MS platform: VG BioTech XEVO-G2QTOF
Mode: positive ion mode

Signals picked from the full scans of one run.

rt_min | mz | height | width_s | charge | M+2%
5.30 | 1119.334 | 8.3e2 | 2 | - | -
5.30 | 475.172 | 7.4e2 | 3 | - | -
5.30 | 573.152 | 5.8e2 | 1 | 1 | -
5.30 | 467.241 | 5.7e2 | 3 | - | -
5.30 | 692.229 | 4.1e2 | 2 | - | -
5.30 | 265.179 | 3.8e2 | 3 | - | -
5.30 | 632.199 | 4.8e2 | 0 | - | -
5.30 | 749.114 | 4.0e2 | 1 | - | -
5.30 | 747.138 | 3.8e2 | 1 | - | -
5.31 | 591.097 | 3.9e2 | 2 | - | -
5.31 | 1139.345 | 1.2e3 | 1 | - | -
5.31 | 491.171 | 7.1e2 | 1 | - | -
5.31 | 495.191 | 5.9e2 | 1 | - | -
5.31 | 533.261 | 8.4e2 | 3 | 1 | -
5.31 | 650.186 | 6.4e2 | 1 | - | -
5.31 | 467.201 | 3.9e2 | 1 | - | -
5.31 | 1139.390 | 9.3e2 | 1 | - | -
5.31 | 513.200 | 8.6e2 | 3 | - | -
5.31 | 573.141 | 6.8e2 | 2 | - | -
5.31 | 627.277 | 4.6e2 | 1 | - | -
5.32 | 307.167 | 4.8e2 | 1 | - | -
5.32 | 646.254 | 4.0e2 | 1 | - | -
5.32 | 612.254 | 7.4e2 | 1 | 1 | -
5.32 | 632.201 | 3.9e2 | 0 | - | -
5.32 | 484.193 | 7.1e2 | 1 | - | -
5.32 | 491.168 | 9.8e2 | 2 | 1 | -
5.32 | 610.711 | 6.4e2 | 2 | - | -
5.32 | 553.252 | 8.4e2 | 1 | - | -
5.32 | 612.276 | 8.0e2 | 1 | - | -
5.32 | 613.266 | 6.4e2 | 2 | 1 | 20
5.32 | 565.208 | 5.0e2 | 1 | - | -
5.32 | 611.220 | 4.1e2 | 1 | - | -
5.33 | 529.201 | 3.9e2 | 1 | 1 | -
5.33 | 363.107 | 7.7e2 | 4 | - | -
5.33 | 621.186 | 5.7e2 | 2 | - | -
5.33 | 613.259 | 5.2e2 | 1 | 1 | 24
5.33 | 651.188 | 4.3e2 | 2 | - | -
5.33 | 454.256 | 4.2e2 | 1 | - | -
5.33 | 611.156 | 8.1e2 | 2 | - | -
5.33 | 307.168 | 8.0e2 | 1 | 1 | -
5.33 | 537.211 | 3.8e2 | 2 | 1 | -
5.33 | 1119.345 | 7.0e2 | 1 | - | -
5.33 | 561.732 | 4.5e2 | 1 | - | -
5.33 | 428.187 | 9.1e2 | 3 | - | -
5.33 | 454.267 | 8.6e2 | 1 | - | -
5.33 | 513.206 | 6.5e2 | 2 | - | -
5.33 | 125.059 | 5.6e2 | 3 | - | -
5.33 | 435.255 | 5.3e2 | 1 | - | -
5.33 | 202.116 | 5.1e2 | 2 | 2 | -
5.33 | 495.197 | 4.1e2 | 1 | - | -
5.34 | 632.280 | 8.1e2 | 2 | - | -
5.34 | 431.217 | 4.9e2 | 2 | 1 | -
5.34 | 539.206 | 3.8e2 | 2 | - | -
5.34 | 277.122 | 3.8e2 | 1 | - | -
5.34 | 268.109 | 3.8e2 | 1 | - | -
5.34 | 719.333 | 7.0e2 | 1 | - | -
5.34 | 276.624 | 6.5e2 | 3 | - | -
5.34 | 1119.359 | 5.2e2 | 1 | - | -
5.34 | 471.274 | 4.3e2 | 3 | - | -
5.34 | 650.192 | 1.2e3 | 4 | - | -
5.34 | 307.171 | 6.5e2 | 2 | - | -
5.35 | 552.239 | 1.1e3 | 1 | - | -
5.35 | 662.236 | 8.6e2 | 2 | - | -
5.35 | 1137.339 | 5.2e2 | 0 | - | -
5.35 | 484.204 | 9.9e2 | 1 | - | -
5.35 | 435.251 | 6.6e2 | 1 | - | -
5.35 | 201.163 | 5.1e2 | 3 | - | -
5.36 | 719.318 | 6.3e2 | 2 | - | -
5.36 | 719.342 | 4.6e2 | 1 | - | -
5.36 | 441.290 | 6.5e2 | 1 | - | -
5.36 | 673.222 | 7.3e2 | 1 | - | -
5.37 | 111.020 | 7.0e2 | 4 | - | -
5.37 | 423.287 | 4.4e2 | 2 | - | -
5.37 | 725.378 | 8.2e2 | 3 | 1 | -
5.37 | 441.302 | 5.7e2 | 3 | - | -
5.37 | 512.193 | 1.1e3 | 1 | - | -
5.37 | 157.122 | 3.9e2 | 2 | - | -
5.37 | 719.323 | 4.0e2 | 1 | - | -
5.38 | 737.352 | 9.5e2 | 1 | - | -
5.38 | 484.211 | 5.5e2 | 1 | - | -
5.38 | 527.192 | 4.7e2 | 1 | - | -
5.39 | 692.234 | 6.3e2 | 1 | - | -
5.39 | 484.201 | 3.9e2 | 1 | - | -
5.39 | 673.228 | 6.5e2 | 1 | - | -
5.39 | 158.961 | 7.2e2 | 3 | - | -
5.39 | 579.189 | 4.1e2 | 2 | - | -
5.40 | 673.212 | 9.9e2 | 1 | - | -
5.40 | 648.404 | 4.0e2 | 2 | - | -
5.40 | 512.221 | 3.7e2 | 1 | - | -
5.40 | 648.426 | 3.8e2 | 1 | - | -
5.40 | 654.196 | 3.7e2 | 2 | - | -
5.40 | 692.225 | 9.0e2 | 1 | - | -
5.40 | 648.415 | 4.2e2 | 2 | - | -
5.41 | 638.186 | 5.9e2 | 1 | - | -
5.42 | 219.176 | 4.3e2 | 1 | - | -
5.42 | 485.218 | 4.1e2 | 2 | - | -
5.42 | 638.198 | 9.8e2 | 3 | - | -
5.42 | 607.151 | 1.1e3 | 1 | - | -
5.42 | 463.213 | 5.3e2 | 1 | - | -
5.43 | 511.198 | 8.9e2 | 0 | - | -
5.43 | 638.209 | 5.7e2 | 1 | - | -
5.43 | 667.199 | 5.1e2 | 2 | - | -
5.43 | 1155.384 | 3.9e2 | 1 | - | -
5.43 | 611.182 | 6.4e2 | 2 | - | -
5.43 | 514.242 | 4.7e2 | 1 | - | -
5.43 | 1153.366 | 7.0e2 | 1 | - | -
5.43 | 1137.362 | 4.1e2 | 0 | - | -
5.44 | 1169.327 | 6.2e2 | 1 | - | -
5.44 | 219.173 | 5.2e2 | 1 | - | -
5.44 | 609.162 | 4.6e2 | 1 | 1 | -
5.44 | 466.258 | 4.7e2 | 2 | - | -
5.44 | 514.227 | 5.6e2 | 3 | - | -
5.44 | 491.169 | 4.8e2 | 1 | 1 | -
5.44 | 1251.322 | 7.9e2 | 1 | - | -
5.44 | 237.186 | 4.0e2 | 2 | - | -
5.44 | 761.129 | 3.7e2 | 2 | - | -
5.45 | 317.201 | 3.9e2 | 1 | - | -
5.45 | 513.218 | 1.2e3 | 2 | - | -
5.45 | 594.188 | 5.1e2 | 1 | - | -
5.45 | 499.198 | 1.1e3 | 2 | 1 | -
5.45 | 494.299 | 8.5e2 | 3 | - | -
5.45 | 1155.366 | 4.8e2 | 3 | - | -
5.46 | 263.164 | 6.5e2 | 2 | - | -
5.46 | 1171.342 | 6.2e2 | 1 | - | -
5.46 | 1251.289 | 9.0e2 | 1 | - | -
5.46 | 137.133 | 1.0e3 | 2 | 1 | -
5.46 | 1154.350 | 7.0e2 | 1 | - | -
5.46 | 1133.329 | 5.5e2 | 3 | - | -
5.46 | 481.189 | 5.2e2 | 3 | - | -
5.46 | 513.236 | 5.0e2 | 1 | - | -
5.46 | 499.193 | 9.0e2 | 1 | - | -
5.46 | 155.106 | 4.2e2 | 4 | - | -
5.47 | 466.266 | 7.3e2 | 2 | - | -
5.47 | 1072.409 | 4.6e2 | 1 | - | -
5.47 | 690.212 | 4.7e2 | 1 | - | -
5.47 | 1252.303 | 3.8e2 | 1 | - | -
5.47 | 295.097 | 3.7e2 | 1 | - | -
5.47 | 1071.385 | 8.7e2 | 5 | - | -
5.47 | 1053.397 | 7.4e2 | 2 | - | -
5.48 | 466.271 | 4.3e2 | 1 | - | -
5.48 | 586.228 | 8.5e2 | 5 | - | -
5.48 | 1171.354 | 8.4e2 | 4 | - | -
5.48 | 1290.333 | 5.0e2 | 3 | - | -
5.48 | 512.188 | 3.8e2 | 2 | - | -
5.48 | 1072.387 | 6.7e2 | 4 | - | -
5.48 | 763.128 | 6.6e2 | 1 | - | -
5.48 | 493.183 | 5.4e2 | 0 | - | -
5.48 | 163.039 | 5.3e2 | 4 | - | -
5.48 | 481.183 | 4.9e2 | 3 | - | -
5.49 | 481.188 | 5.8e2 | 1 | - | -
5.49 | 1071.404 | 6.9e2 | 1 | 1 | -
5.49 | 1133.333 | 4.4e2 | 2 | - | -
5.49 | 1290.315 | 4.0e2 | 1 | - | -
5.50 | 628.153 | 4.8e2 | 1 | - | -
5.50 | 500.202 | 4.2e2 | 1 | - | -
5.50 | 1054.358 | 4.9e2 | 1 | - | -
5.50 | 163.034 | 4.3e2 | 1 | - | -
5.51 | 569.222 | 5.0e2 | 2 | - | -
5.51 | 547.221 | 4.6e2 | 1 | - | -
5.51 | 249.185 | 1.2e3 | 3 | - | -
5.51 | 1290.340 | 4.1e2 | 1 | - | -
5.51 | 1071.369 | 6.1e2 | 1 | 1 | -
5.52 | 1153.366 | 8.0e2 | 3 | - | -
5.52 | 526.270 | 4.9e2 | 1 | - | -
5.52 | 565.201 | 4.5e2 | 1 | - | -
5.52 | 1071.385 | 6.5e2 | 1 | - | -
5.53 | 761.134 | 5.3e2 | 2 | 1 | -
5.53 | 609.153 | 4.8e2 | 1 | 1 | -
5.54 | 586.229 | 5.6e2 | 1 | - | -
5.54 | 209.153 | 4.8e2 | 1 | - | -
5.54 | 1170.364 | 8.8e2 | 1 | 1 | -
5.54 | 674.214 | 4.1e2 | 2 | - | -
5.54 | 1170.382 | 4.1e2 | 1 | - | -
5.55 | 1153.327 | 6.2e2 | 1 | - | -
5.55 | 1169.331 | 9.0e2 | 1 | - | -
5.55 | 1250.293 | 7.6e2 | 1 | - | -
5.55 | 586.217 | 3.7e2 | 2 | - | -
5.55 | 763.140 | 4.6e2 | 4 | - | -
5.55 | 667.178 | 4.3e2 | 1 | - | -
5.56 | 1053.371 | 5.1e2 | 1 | - | -
5.56 | 1170.345 | 5.8e2 | 1 | - | -
5.56 | 511.181 | 4.5e2 | 1 | - | -
5.56 | 608.145 | 6.1e2 | 1 | - | -
5.56 | 667.191 | 4.9e2 | 1 | - | -
5.56 | 526.275 | 4.4e2 | 3 | - | -
5.56 | 259.206 | 5.5e2 | 1 | - | -
5.57 | 1169.373 | 4.5e2 | 1 | - | -
5.57 | 139.111 | 4.4e2 | 3 | - | -
5.57 | 511.192 | 5.9e2 | 4 | - | -
5.57 | 524.264 | 4.7e2 | 1 | - | -
5.57 | 1152.369 | 4.0e2 | 1 | - | -
5.58 | 361.091 | 4.3e2 | 1 | - | -
5.58 | 361.099 | 4.8e2 | 1 | - | -
5.59 | 627.155 | 5.4e2 | 1 | - | -
5.59 | 529.193 | 8.6e2 | 1 | - | -
5.59 | 565.217 | 4.9e2 | 1 | 1 | -
5.59 | 499.198 | 4.4e2 | 1 | - | -
5.59 | 1295.157 | 4.0e2 | 2 | 1 | -
5.60 | 625.254 | 6.4e2 | 2 | - | -
5.60 | 492.174 | 4.8e2 | 2 | - | -
